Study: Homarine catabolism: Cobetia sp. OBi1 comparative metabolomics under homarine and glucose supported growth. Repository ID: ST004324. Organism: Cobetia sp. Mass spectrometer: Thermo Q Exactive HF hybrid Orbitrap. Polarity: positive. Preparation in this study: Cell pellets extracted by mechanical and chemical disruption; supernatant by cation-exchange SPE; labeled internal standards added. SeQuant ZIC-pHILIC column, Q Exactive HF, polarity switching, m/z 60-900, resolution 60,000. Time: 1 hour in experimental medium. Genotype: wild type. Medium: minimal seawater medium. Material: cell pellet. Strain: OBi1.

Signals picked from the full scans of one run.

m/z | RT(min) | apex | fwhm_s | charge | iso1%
311.180 | 5.68 | 1.7e4 | 25 | - | -
129.102 | 5.70 | 2.4e4 | 72 | - | -
478.147 | 5.72 | 3.9e4 | 30 | - | -
680.480 | 5.72 | 2.3e4 | 38 | - | -
268.154 | 5.72 | 2.3e4 | 10 | - | -
302.305 | 5.72 | 1.8e4 | 68 | - | -
399.972 | 5.72 | 1.8e4 | 13 | - | -
79.041 | 5.72 | 1.6e4 | 27 | - | -
258.279 | 5.72 | 1.5e4 | 22 | - | -
79.042 | 5.73 | 2.9e4 | 11 | - | -
397.974 | 5.73 | 2.9e4 | 63 | - | -
178.123 | 5.73 | 2.2e4 | 6 | - | -
432.238 | 5.73 | 1.7e4 | 12 | - | -
94.053 | 5.73 | 1.4e4 | 112 | - | -
140.985 | 5.75 | 7.2e4 | 5 | - | -
141.161 | 5.75 | 6.1e4 | 12 | - | -
400.992 | 5.75 | 3.5e4 | 54 | - | -
273.254 | 5.75 | 2.3e4 | 15 | - | -
250.942 | 5.75 | 2.2e4 | 11 | - | -
257.153 | 5.75 | 2.1e4 | 23 | - | -
80.050 | 5.76 | 4.7e4 | 8 | - | -
413.988 | 5.76 | 3.9e4 | 206 | - | -
140.917 | 5.76 | 3.4e4 | 20 | - | -
141.229 | 5.76 | 2.2e4 | 15 | - | -
436.342 | 5.76 | 2.0e4 | 13 | - | -
438.380 | 5.76 | 2.0e4 | 14 | - | -
342.107 | 5.76 | 2.0e4 | 69 | - | -
359.966 | 5.76 | 1.6e4 | 9 | - | -
227.091 | 5.78 | 2.2e4 | 8 | - | -
443.032 | 5.78 | 1.8e4 | 13 | - | -
123.080 | 5.78 | 1.8e4 | 13 | - | -
221.059 | 5.78 | 1.7e4 | 29 | - | -
213.094 | 5.78 | 1.5e4 | 15 | - | -
449.010 | 5.80 | 2.9e4 | 25 | - | -
709.515 | 5.80 | 1.6e4 | 25 | - | -
220.133 | 5.80 | 1.6e4 | 12 | - | -
142.123 | 5.81 | 2.7e4 | 55 | - | -
134.117 | 5.81 | 1.5e4 | 14 | - | -
67.042 | 5.81 | 1.2e4 | 12 | - | -
108.069 | 5.81 | 1.2e4 | 12 | - | -
